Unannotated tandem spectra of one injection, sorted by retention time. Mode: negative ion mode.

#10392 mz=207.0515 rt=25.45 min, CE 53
57.2484 / 21
61.9884 / 100
87.3405 / 23
112.2174 / 25
115.9090 / 22
143.5161 / 22

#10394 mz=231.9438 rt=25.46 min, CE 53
61.9883 / 100
62.2089 / 5
67.6684 / 7
68.1338 / 6
68.6621 / 6
74.4846 / 5
86.7311 / 6
99.9270 / 18

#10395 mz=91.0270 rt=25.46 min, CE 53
55.2199 / 78
55.8777 / 78
64.5101 / 91
73.8051 / 76
84.6256 / 100
86.7257 / 91

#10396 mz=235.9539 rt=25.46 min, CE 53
53.8759 / 6
56.2004 / 6
61.5312 / 6
61.9883 / 100
91.2260 / 8
91.9908 / 15
97.1077 / 7
112.2874 / 7
125.4011 / 8
191.3774 / 8

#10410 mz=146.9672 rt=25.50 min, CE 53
61.9883 / 100

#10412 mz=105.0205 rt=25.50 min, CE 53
59.0139 / 100
89.2055 / 12
105.0205 / 17

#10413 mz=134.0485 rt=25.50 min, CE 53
55.8374 / 15
58.1205 / 16
80.5605 / 15
82.2698 / 16
91.6005 / 19
107.0381 / 26
130.1684 / 16
134.0486 / 100

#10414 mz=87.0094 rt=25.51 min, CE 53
75.0259 / 99
78.2183 / 100

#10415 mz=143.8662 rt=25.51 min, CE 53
50.2867 / 79
50.7717 / 61
51.9157 / 61
52.4548 / 69
126.3692 / 100
133.9263 / 86

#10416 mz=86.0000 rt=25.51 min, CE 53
51.5732 / 22
58.6401 / 23
60.5016 / 23
75.0281 / 27
76.9289 / 25
86.0002 / 100

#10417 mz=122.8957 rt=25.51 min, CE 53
53.2611 / 57
58.1086 / 63
91.9912 / 100
103.4254 / 76
119.6433 / 59

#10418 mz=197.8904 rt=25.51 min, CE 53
61.9883 / 100
68.9960 / 8
91.9925 / 12
162.9149 / 6
192.8295 / 5

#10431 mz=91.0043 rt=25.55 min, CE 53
52.9583 / 100
59.1952 / 84
85.1312 / 85

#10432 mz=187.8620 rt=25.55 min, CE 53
61.9883 / 100
141.8695 / 65
159.8801 / 42
187.8621 / 7

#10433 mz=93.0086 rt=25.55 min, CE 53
58.9655 / 40
60.0873 / 46
65.0145 / 82
93.0106 / 100

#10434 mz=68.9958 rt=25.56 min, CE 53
67.7871 / 56
69.0095 / 100

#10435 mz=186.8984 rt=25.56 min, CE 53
54.0428 / 3
61.9883 / 100
80.0062 / 5
91.9884 / 6
91.9932 / 8
122.8957 / 51
131.8552 / 4
139.9125 / 4
168.8882 / 4
175.9050 / 4
186.8985 / 7

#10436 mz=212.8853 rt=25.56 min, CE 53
55.9469 / 8
57.9756 / 6
61.9883 / 100
68.9959 / 7
120.9000 / 99
127.9804 / 7
184.9028 / 16

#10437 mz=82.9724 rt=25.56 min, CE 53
57.4486 / 100
68.9794 / 85

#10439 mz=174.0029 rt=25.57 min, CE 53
59.2513 / 9
61.9883 / 100
65.8641 / 8
66.2308 / 10
68.0502 / 10
77.4345 / 9
79.3760 / 8
92.5434 / 11
101.7409 / 10
103.5963 / 10
167.5965 / 10

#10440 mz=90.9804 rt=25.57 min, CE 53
63.4969 / 85
69.2945 / 97
72.5238 / 100
79.1256 / 86
86.7251 / 92
87.4543 / 89

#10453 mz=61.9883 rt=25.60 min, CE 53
61.9883 / 100

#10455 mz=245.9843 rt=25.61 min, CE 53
61.9884 / 100

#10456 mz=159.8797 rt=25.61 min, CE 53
50.0421 / 7
52.9656 / 7
61.9884 / 50
62.9435 / 7
68.9343 / 8
91.9901 / 15
119.8342 / 8
141.8695 / 100
142.8605 / 10
159.8798 / 77

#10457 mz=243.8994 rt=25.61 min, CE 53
58.6293 / 2
58.7685 / 2
61.9883 / 100
65.3353 / 3
87.5581 / 3
89.6989 / 3
89.9265 / 3
123.8894 / 3
187.7059 / 3

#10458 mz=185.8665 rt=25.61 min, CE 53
57.9757 / 13
61.9883 / 100
91.9910 / 10
139.8744 / 56
157.8851 / 38

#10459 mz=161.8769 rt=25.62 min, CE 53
65.0907 / 10
87.9820 / 11
143.8663 / 100
161.8769 / 83

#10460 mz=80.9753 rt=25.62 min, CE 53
55.0134 / 100
61.5495 / 97

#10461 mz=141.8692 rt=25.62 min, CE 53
63.0224 / 43
85.0932 / 42
91.9931 / 100
102.8956 / 43

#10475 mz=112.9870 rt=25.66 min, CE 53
68.9958 / 100
112.9870 / 5

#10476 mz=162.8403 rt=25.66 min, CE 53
61.9884 / 16
76.5553 / 2
91.9892 / 3
162.8405 / 100

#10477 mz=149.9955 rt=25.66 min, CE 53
51.1975 / 100
61.4279 / 91
67.3953 / 81
68.6439 / 81
69.7457 / 89
76.2896 / 96
87.4256 / 84
98.6121 / 93

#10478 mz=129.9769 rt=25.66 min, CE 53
54.4369 / 2
61.9883 / 100
62.2601 / 3
77.6380 / 2
91.9918 / 3
93.0426 / 2
97.7838 / 2

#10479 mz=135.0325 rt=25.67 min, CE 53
65.0146 / 32
66.0097 / 9
89.0251 / 25
92.0262 / 100
118.1306 / 8
135.0325 / 55

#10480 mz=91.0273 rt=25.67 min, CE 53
50.5200 / 91
52.4575 / 89
54.3117 / 86
59.1973 / 81
59.6013 / 100
64.4037 / 97
77.3757 / 95

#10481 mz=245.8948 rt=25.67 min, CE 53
61.9883 / 100

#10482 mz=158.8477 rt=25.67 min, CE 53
57.0358 / 22
58.9480 / 23
91.9888 / 40
91.9936 / 40
158.8479 / 100

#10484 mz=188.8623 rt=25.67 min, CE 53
55.0868 / 5
56.0861 / 8
61.9883 / 100
91.9908 / 9
124.8928 / 17
142.8699 / 16
160.8809 / 17

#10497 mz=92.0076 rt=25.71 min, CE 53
59.8073 / 89
90.2838 / 100

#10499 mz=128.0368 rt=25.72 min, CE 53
83.0770 / 10
91.9883 / 12
128.0368 / 100

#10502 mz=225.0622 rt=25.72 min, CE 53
61.9884 / 100
87.9262 / 34
104.9293 / 79
119.8384 / 18
136.1439 / 17

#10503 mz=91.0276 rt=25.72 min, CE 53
53.4507 / 86
66.5181 / 89
74.9256 / 93
83.1299 / 100

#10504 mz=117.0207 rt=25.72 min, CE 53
73.0299 / 100
99.9268 / 41
117.0213 / 16

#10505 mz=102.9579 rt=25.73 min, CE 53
56.2140 / 36
58.1685 / 39
59.3760 / 35
61.9882 / 37
67.6865 / 36
69.8098 / 38
91.9922 / 100
92.0809 / 43

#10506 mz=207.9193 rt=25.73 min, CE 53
52.6726 / 9
59.2367 / 10
60.1746 / 10
61.9882 / 100
66.0449 / 10
84.2648 / 11
84.7881 / 12
91.9906 / 13
94.1886 / 10
103.4062 / 11
132.7285 / 11
150.3057 / 10
160.2290 / 11

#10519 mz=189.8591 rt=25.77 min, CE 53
61.9884 / 100
143.8665 / 61
161.8771 / 44
189.8591 / 7

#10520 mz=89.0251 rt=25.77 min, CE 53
55.9812 / 2
60.9521 / 2
65.0140 / 2
71.0141 / 3
80.1103 / 2
82.9614 / 2
89.0250 / 100

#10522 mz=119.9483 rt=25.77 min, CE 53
53.8759 / 2
59.4235 / 3
61.9884 / 100
72.3183 / 2
91.9915 / 4
108.4946 / 3
115.1941 / 3

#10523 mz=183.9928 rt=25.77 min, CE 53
57.9756 / 20
68.9958 / 100
69.9993 / 47
91.9930 / 8
112.9870 / 8
113.9907 / 16
159.1063 / 6

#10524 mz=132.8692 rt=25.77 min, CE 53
54.9055 / 10
68.9958 / 78
72.9182 / 10
79.0861 / 10
91.9920 / 28
105.0876 / 11
132.8694 / 100

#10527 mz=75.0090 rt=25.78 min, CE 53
50.1823 / 7
51.0607 / 8
56.6277 / 8
58.5349 / 8
75.0090 / 100

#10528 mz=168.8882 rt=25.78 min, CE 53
53.0057 / 28
61.9885 / 100
82.8956 / 34
88.1124 / 37
91.9930 / 46
108.9888 / 39
122.8960 / 95
153.8932 / 37

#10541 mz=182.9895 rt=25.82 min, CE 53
68.9958 / 100
112.9871 / 25

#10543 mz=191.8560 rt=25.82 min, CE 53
60.0909 / 3
61.9883 / 100
63.9926 / 4
81.8866 / 3
100.1190 / 4
145.8637 / 60
163.8743 / 38
167.9140 / 4
191.8561 / 9

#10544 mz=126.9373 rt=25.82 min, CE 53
51.1842 / 8
52.6976 / 9
54.1516 / 7
60.5711 / 8
78.7794 / 9
82.9466 / 100
88.2248 / 10
91.2794 / 9
94.4956 / 10

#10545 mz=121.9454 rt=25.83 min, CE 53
51.0050 / 5
55.0512 / 6
61.9884 / 100
91.9918 / 7
94.0307 / 9

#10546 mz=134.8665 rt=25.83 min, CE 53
65.0147 / 30
89.0253 / 34
91.9887 / 15
92.0264 / 96
126.9413 / 11
134.8671 / 100

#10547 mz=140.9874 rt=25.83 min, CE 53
51.9904 / 38
66.0792 / 42
81.9217 / 43
91.9926 / 100

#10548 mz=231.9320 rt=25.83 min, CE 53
61.2864 / 5
61.9884 / 100
91.9931 / 6
99.9270 / 8
170.5170 / 7

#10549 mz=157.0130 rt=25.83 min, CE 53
71.3493 / 35
77.6539 / 35
89.0249 / 100
91.9918 / 56
99.7690 / 37
112.5231 / 35
124.7573 / 32

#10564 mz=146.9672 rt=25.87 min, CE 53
61.9883 / 100

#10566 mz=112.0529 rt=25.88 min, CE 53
59.9964 / 9
100.1080 / 11
108.9701 / 10
112.0532 / 100

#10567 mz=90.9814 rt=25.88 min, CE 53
52.4659 / 86
56.0285 / 100
58.2635 / 76
65.6765 / 85

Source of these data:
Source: Mus musculus
Mass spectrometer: Thermo Q Exactive Orbitrap
Study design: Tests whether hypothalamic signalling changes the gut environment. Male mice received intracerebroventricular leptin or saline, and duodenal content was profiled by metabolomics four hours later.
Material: duodenum intestinal content
Treatment: vehicle (saline)
Time: 4 h after injection
Run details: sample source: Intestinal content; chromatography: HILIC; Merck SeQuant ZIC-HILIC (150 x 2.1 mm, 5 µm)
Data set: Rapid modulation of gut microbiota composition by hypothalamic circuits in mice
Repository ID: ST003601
